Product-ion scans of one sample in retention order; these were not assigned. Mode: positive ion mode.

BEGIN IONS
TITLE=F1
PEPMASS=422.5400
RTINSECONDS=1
149.012 100
131.001 81
167.022 42
112.989 13
393.964 9
98.973 8
331.957 7
255.989 5
END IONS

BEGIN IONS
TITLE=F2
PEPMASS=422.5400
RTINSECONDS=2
149.011 100
131.001 85
167.023 50
393.974 14
98.974 14
373.965 9
269.945 8
100.991 7
331.960 7
223.048 7
185.035 7
119.001 7
351.963 6
415.976 6
288.933 6
377.016 6
END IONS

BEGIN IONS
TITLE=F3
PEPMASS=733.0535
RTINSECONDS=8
622.029 100
377.018 41
149.012 37
644.012 34
167.024 19
131.001 19
602.027 16
623.027 13
697.994 7
624.036 6
115.036 5
386.020 5
END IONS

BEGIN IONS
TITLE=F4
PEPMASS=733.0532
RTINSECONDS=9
622.028 100
377.019 42
149.012 40
644.008 35
131.001 33
167.022 28
623.033 15
602.025 13
386.024 9
697.992 9
645.020 8
115.035 7
223.050 6
150.015 6
621.960 6
603.020 4
END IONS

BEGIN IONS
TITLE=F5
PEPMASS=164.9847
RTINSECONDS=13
84.958 100
123.031 20
105.020 19
135.034 17
102.970 14
133.033 14
153.041 8
87.010 8
117.021 7
107.002 7
115.023 7
132.027 6
85.013 6
119.002 5
98.974 5
113.013 4
131.016 4
END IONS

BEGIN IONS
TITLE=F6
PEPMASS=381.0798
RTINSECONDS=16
202.060 100
381.080 16
194.071 9
156.038 9
171.041 9
248.896 6
138.036 3
223.069 3
193.054 3
184.052 2
265.074 2
150.037 2
165.044 2
239.047 2
129.032 2
163.049 2
203.061 2
END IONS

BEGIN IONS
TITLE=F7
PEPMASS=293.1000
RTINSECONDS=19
202.060 100
129.031 38
156.036 26
138.036 25
120.026 23
193.054 18
171.041 15
165.040 14
150.037 14
239.044 14
98.975 11
147.031 11
157.038 9
221.034 9
141.031 8
175.046 7
223.064 7
257.054 6
184.050 6
111.020 6
148.040 6
162.037 6
134.025 5
119.019 5
116.986 5
132.025 5
191.022 5
149.031 4
END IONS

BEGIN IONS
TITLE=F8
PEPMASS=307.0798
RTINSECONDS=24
144.048 100
126.037 52
202.060 21
129.030 15
127.041 13
164.985 13
163.040 12
229.050 12
177.055 12
86.095 11
156.036 10
176.074 10
145.049 10
165.044 9
147.033 8
138.037 8
186.056 8
239.046 7
136.075 7
171.042 7
205.051 7
120.025 7
85.027 6
201.060 6
146.043 6
111.006 6
84.080 6
209.040 5
END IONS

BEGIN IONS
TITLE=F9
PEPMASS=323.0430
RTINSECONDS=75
164.984 100
148.989 34
261.043 27
205.016 25
146.974 17
206.995 15
187.007 11
134.974 11
116.962 9
177.020 9
132.956 6
162.989 6
159.009 6
150.970 5
166.985 5
231.032 5
172.033 5
144.958 5
165.987 5
213.018 4
233.045 4
142.980 4
203.030 4
135.029 4
176.984 4
145.089 4
161.026 4
263.017 3
END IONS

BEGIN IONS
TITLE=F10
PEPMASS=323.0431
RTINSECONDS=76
164.985 100
148.989 32
261.044 19
205.015 18
206.995 17
116.963 15
177.021 13
134.974 13
146.974 12
187.005 11
150.969 9
231.030 9
159.008 9
207.052 9
176.983 8
165.986 7
145.084 6
161.026 5
149.013 5
132.958 5
147.010 5
97.027 5
188.009 4
130.999 4
85.027 4
174.977 4
194.994 4
206.016 4
END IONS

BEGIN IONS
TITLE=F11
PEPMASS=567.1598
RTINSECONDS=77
251.045 100
391.091 97
233.034 93
347.102 86
349.081 75
293.054 71
329.092 46
275.043 34
305.090 34
231.057 33
209.034 29
287.082 27
215.023 25
269.059 24
305.034 23
373.083 22
307.073 19
331.073 19
285.098 18
207.053 17
392.096 16
249.066 16
191.024 15
375.031 12
348.107 11
189.044 11
145.087 10
234.038 10
END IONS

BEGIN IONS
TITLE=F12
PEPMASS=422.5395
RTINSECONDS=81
149.012 100
131.000 67
167.023 47
112.989 21
136.074 16
393.972 16
413.981 11
150.021 10
119.003 10
56.964 9
END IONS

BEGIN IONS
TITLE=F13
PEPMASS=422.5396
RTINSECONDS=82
149.012 100
131.001 94
167.022 40
98.975 24
112.992 14
END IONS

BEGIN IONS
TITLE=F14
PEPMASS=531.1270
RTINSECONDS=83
145.061 100
264.033 53
195.011 40
236.039 13
297.060 11
163.042 8
265.036 7
207.011 6
383.020 6
146.064 5
196.016 5
313.027 5
END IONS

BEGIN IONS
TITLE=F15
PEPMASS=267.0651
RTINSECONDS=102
149.012 100
131.001 59
167.023 36
107.047 21
177.008 19
195.018 12
98.975 12
112.991 9
120.080 7
105.033 5
84.958 5
100.991 5
END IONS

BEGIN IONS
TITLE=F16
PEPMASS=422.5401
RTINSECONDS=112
149.012 100
131.001 68
167.022 33
393.968 15
112.991 13
223.046 7
137.013 7
END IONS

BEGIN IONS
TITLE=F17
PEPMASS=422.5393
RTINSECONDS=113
149.012 100
131.001 96
167.022 74
112.991 15
119.000 13
249.070 13
151.043 12
351.964 12
245.938 10
415.977 10
331.950 9
317.992 8
393.977 8
END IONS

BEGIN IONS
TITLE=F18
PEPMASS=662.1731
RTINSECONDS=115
145.061 100
622.029 32
264.033 23
660.170 18
211.072 12
585.138 12
195.011 11
274.105 10
199.071 9
393.075 8
146.063 8
468.108 6
236.037 6
194.027 4
531.130 3
237.022 3
322.037 3
339.066 3
265.038 3
130.051 3
297.054 3
586.143 3
179.015 2
155.080 2
365.081 2
212.075 2
394.081 2
196.012 2
END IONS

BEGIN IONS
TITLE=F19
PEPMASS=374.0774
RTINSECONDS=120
163.039 100
164.042 12
135.044 11
145.029 10
273.029 5
215.056 4
255.017 3
161.012 2
117.033 2
END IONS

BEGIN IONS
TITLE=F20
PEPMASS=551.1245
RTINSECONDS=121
163.039 100
429.070 13
164.042 11
411.061 11
135.045 7
145.029 6
273.028 5
374.077 4
255.019 4
405.071 4
393.053 3
231.017 3
447.081 3
387.061 3
249.029 3
430.073 3
412.062 3
341.055 2
329.056 2
END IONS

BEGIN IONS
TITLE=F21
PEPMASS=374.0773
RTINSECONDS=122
163.039 100
135.044 15
164.043 11
145.029 8
273.029 7
215.053 4
117.031 3
89.038 3
165.047 2
213.007 2
249.030 2
231.019 2
END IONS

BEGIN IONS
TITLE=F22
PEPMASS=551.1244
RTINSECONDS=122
163.039 100
429.072 15
411.060 12
164.043 11
273.029 7
135.044 6
145.028 5
430.078 4
405.072 4
393.051 4
249.026 4
231.017 3
255.018 2
374.076 2
117.033 2
END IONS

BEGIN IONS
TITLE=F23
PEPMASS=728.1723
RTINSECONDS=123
377.085 100
163.039 95
378.089 13
355.103 12
374.078 12
164.043 9
585.113 7
375.129 5
411.059 4
429.072 3
551.125 3
567.102 3
551.626 3
359.074 2
215.052 2
356.106 2
622.028 2
586.118 2
END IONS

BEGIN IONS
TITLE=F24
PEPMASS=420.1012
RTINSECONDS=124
163.039 100
273.030 13
135.044 10
164.042 10
145.028 10
411.061 8
255.017 6
249.027 5
231.019 4
267.040 4
203.022 4
369.049 3
393.049 3
213.007 3
117.033 2
185.014 2
341.060 2
387.061 2
161.011 2
237.007 2
405.072 2
131.000 2
END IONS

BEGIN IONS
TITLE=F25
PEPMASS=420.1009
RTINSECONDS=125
163.040 100
273.029 12
135.044 11
145.028 11
411.060 9
164.042 9
255.019 4
231.017 4
249.030 4
203.023 4
117.033 4
237.007 3
369.054 3
267.041 3
351.038 3
393.052 2
291.038 2
405.073 2
143.001 2
END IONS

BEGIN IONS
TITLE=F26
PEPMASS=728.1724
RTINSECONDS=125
377.085 100
163.039 97
355.103 14
378.088 12
374.078 11
164.042 9
585.115 8
375.125 5
429.071 4
411.060 4
551.125 3
359.074 2
356.105 2
551.624 2
END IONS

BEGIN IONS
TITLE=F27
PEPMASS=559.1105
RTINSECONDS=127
163.039 100
164.042 13
409.019 11
135.044 10
377.087 9
145.028 5
330.992 5
410.029 5
363.016 4
378.995 3
391.011 3
378.087 3
373.001 2
205.068 2
END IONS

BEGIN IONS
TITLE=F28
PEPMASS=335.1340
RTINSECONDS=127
163.039 100
145.031 14
149.011 14
117.034 10
131.003 9
113.022 9
159.105 9
135.042 8
164.043 7
85.027 7
131.032 7
305.056 6
136.047 6
167.020 6
237.031 5
END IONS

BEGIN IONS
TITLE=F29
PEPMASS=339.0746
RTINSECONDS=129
163.039 100
273.029 33
135.043 33
237.028 25
145.028 17
117.031 16
255.020 15
219.016 13
161.012 10
149.014 8
249.032 8
231.020 8
164.984 6
203.023 6
185.013 6
333.054 5
END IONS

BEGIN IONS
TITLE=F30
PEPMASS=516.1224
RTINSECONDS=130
163.039 100
429.069 14
273.029 13
411.061 13
164.042 11
145.028 7
341.057 7
135.045 7
393.053 6
249.027 5
231.021 5
412.061 5
374.081 5
127.037 4
237.027 4
255.019 4
405.072 4
160.134 4
117.032 4
86.095 3
447.075 3
187.028 3
203.026 3
375.040 3
361.047 3
365.060 2
85.030 2
430.079 2
END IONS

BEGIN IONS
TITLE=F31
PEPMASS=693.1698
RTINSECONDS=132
163.039 100
374.078 16
585.116 13
429.071 13
164.043 11
411.061 8
567.106 6
622.031 3
551.132 3
586.120 3
375.076 2
135.045 2
423.082 2
145.029 2
405.072 2
END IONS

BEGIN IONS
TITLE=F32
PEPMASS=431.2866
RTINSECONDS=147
171.150 100
199.145 56
86.095 39
233.150 25
163.039 17
185.165 16
72.080 16
172.153 10
200.148 6
215.140 6
213.162 5
147.046 4
120.065 4
234.150 3
87.098 3
312.228 2
END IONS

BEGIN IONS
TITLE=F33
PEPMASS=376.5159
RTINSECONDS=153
177.055 100
199.095 23
195.064 21
145.029 18
178.058 13
146.031 13
131.001 8
117.034 8
86.094 7
149.010 6
158.997 5
163.038 5
373.077 5
END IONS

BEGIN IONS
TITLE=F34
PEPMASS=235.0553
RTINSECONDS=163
147.044 100
119.049 52
131.001 26
91.053 25
149.013 24
161.013 15
143.001 12
167.024 11
124.990 10
120.053 6
148.050 6
116.986 5
143.076 5
189.007 4
84.080 4
98.974 4
179.022 4
129.070 4
207.014 3
152.986 3
112.989 3
172.078 3
217.042 3
116.966 2
150.015 2
158.095 2
144.078 2
177.010 2
END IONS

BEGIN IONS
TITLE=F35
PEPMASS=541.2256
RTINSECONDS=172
541.227 100
335.098 5
163.040 5
455.124 4
341.084 3
303.090 3
127.041 3
123.045 3
86.096 3
136.076 3
409.182 2
175.110 2
165.057 2
197.130 2
201.130 2
147.116 2
288.101 2
339.061 2
311.097 2
END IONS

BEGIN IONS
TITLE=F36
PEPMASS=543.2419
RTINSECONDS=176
543.242 100
541.226 84
335.094 23
201.124 11
120.081 10
155.082 7
86.093 5
541.156 5
159.080 4
136.077 4
411.201 4
244.095 4
231.105 4
244.164 4
182.049 4
163.039 4
147.078 4
309.088 4
139.039 3
143.117 3
336.097 3
161.058 3
137.100 3
197.130 3
142.087 3
317.101 3
401.218 3
210.114 3
END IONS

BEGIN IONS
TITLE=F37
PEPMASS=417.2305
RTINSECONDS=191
287.152 100
304.177 54
120.082 37
72.079 27
403.246 22
375.250 21
288.153 20
134.045 17
70.064 13
185.103 11
110.070 10
381.227 9
171.113 9
305.182 9
244.097 8
278.171 8
102.052 7
262.158 7
159.090 7
245.129 7
173.128 7
249.099 7
131.001 6
266.111 6
211.156 6
167.070 6
202.097 6
386.219 6
END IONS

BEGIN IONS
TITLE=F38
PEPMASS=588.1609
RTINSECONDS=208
304.071 100
317.085 93
275.092 54
107.049 49
331.050 42
219.018 39
349.059 37
238.049 35
158.998 19
351.063 18
333.050 17
297.073 16
169.049 15
247.057 15
443.116 15
177.008 14
115.040 13
459.130 12
145.051 10
203.024 10
201.007 10
558.015 10
185.014 9
245.033 9
305.073 9
189.006 9
73.026 9
359.172 8
END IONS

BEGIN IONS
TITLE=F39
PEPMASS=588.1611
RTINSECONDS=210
359.171 100
317.085 59
200.141 44
262.121 42
304.069 39
284.140 33
245.093 32
256.145 32
360.174 25
275.092 25
238.049 16
558.019 15
247.054 13
219.016 13
349.057 12
585.209 12
333.051 12
297.074 12
325.185 11
586.049 11
159.095 11
331.048 10
459.119 10
244.096 10
246.096 9
228.136 9
351.061 9
125.068 8
END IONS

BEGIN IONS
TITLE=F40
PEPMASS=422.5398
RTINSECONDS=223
149.013 100
131.002 88
167.023 64
98.974 14
331.953 13
202.109 13
120.080 11
289.944 10
413.971 10
373.964 10
288.061 9
393.980 9
112.991 9
END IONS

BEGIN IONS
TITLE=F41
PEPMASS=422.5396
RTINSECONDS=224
149.012 100
131.001 89
167.022 50
98.975 21
202.107 16
331.955 14
231.095 12
275.082 11
393.963 10
289.948 10
116.985 9
377.017 9
415.973 9
307.990 8
168.021 8
END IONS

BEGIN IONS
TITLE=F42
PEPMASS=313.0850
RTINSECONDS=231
156.077 100
156.012 42
108.044 33
311.082 17
92.049 14
245.104 12
154.061 9
157.080 8
218.023 8
149.012 7
155.068 7
173.059 6
131.002 5
230.080 4
127.050 4
239.043 3
202.107 3
167.021 3
246.107 3
157.013 3
109.048 3
END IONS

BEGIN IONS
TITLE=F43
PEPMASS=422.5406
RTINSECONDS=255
149.012 100
131.001 96
167.023 63
98.974 16
393.966 14
100.988 13
202.108 13
112.991 11
132.005 11
119.002 11
413.981 10
415.973 10
331.948 8
377.020 8
END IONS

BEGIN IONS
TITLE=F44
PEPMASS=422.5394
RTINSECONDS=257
131.002 100
149.012 87
167.022 37
393.969 14
332.140 13
98.975 13
415.972 10
276.111 9
232.126 9
100.990 8
250.131 7
116.984 7
333.139 7
244.023 7
END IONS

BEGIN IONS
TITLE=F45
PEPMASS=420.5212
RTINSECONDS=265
149.012 100
131.001 94
167.022 51
393.966 15
112.991 15
247.932 10
287.946 8
394.972 8
END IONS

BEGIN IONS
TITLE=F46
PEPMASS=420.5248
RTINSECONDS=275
149.013 100
131.002 96
167.023 36
119.002 18
331.955 10
351.961 9
86.974 9
307.990 8
395.962 8
237.027 7
132.005 7
END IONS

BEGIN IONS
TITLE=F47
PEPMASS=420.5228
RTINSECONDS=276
131.001 100
149.012 74
167.022 52
98.974 14
223.044 12
112.989 10
119.003 8
393.974 7
318.001 7
247.932 7
100.990 6
287.942 6
227.132 6
END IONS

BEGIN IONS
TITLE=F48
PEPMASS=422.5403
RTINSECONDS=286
131.002 100
149.012 87
167.023 57
98.973 14
413.975 11
112.991 11
393.976 11
331.951 9
269.937 9
203.055 8
58.959 8
351.967 7
202.110 7
387.116 6
415.968 6
END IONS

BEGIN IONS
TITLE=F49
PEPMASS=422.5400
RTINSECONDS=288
149.012 100
131.002 93
167.022 39
119.002 11
137.011 10
112.990 10
413.982 10
223.043 9
331.951 8
145.053 8
98.977 7
116.986 7
END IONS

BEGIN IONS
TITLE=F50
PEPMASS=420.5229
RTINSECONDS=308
149.013 100
131.001 78
167.022 63
393.965 19
98.974 16
112.990 14
413.976 11
415.961 10
331.951 10
307.995 9
135.000 8
END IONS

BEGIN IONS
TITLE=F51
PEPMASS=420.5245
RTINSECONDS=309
149.012 100
131.001 85
167.022 61
393.972 18
100.989 10
112.990 9
148.983 8
331.954 8
169.021 8
293.131 7
202.110 7
269.938 6
END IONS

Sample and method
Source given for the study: food metagenome
Instrument: maXis
Sample: latitude and longitude as deposited: 33.03 N, 116.58 W; time: day 16 of fermentation; extract: methanol; strain: apple variety Newtown Pippen; method: C18 reverse phase, positive ESI, maXis Impact HD; material: particulate matter from fermenting juice
Study: GFOP - Food - Plate1-26;28
Accession: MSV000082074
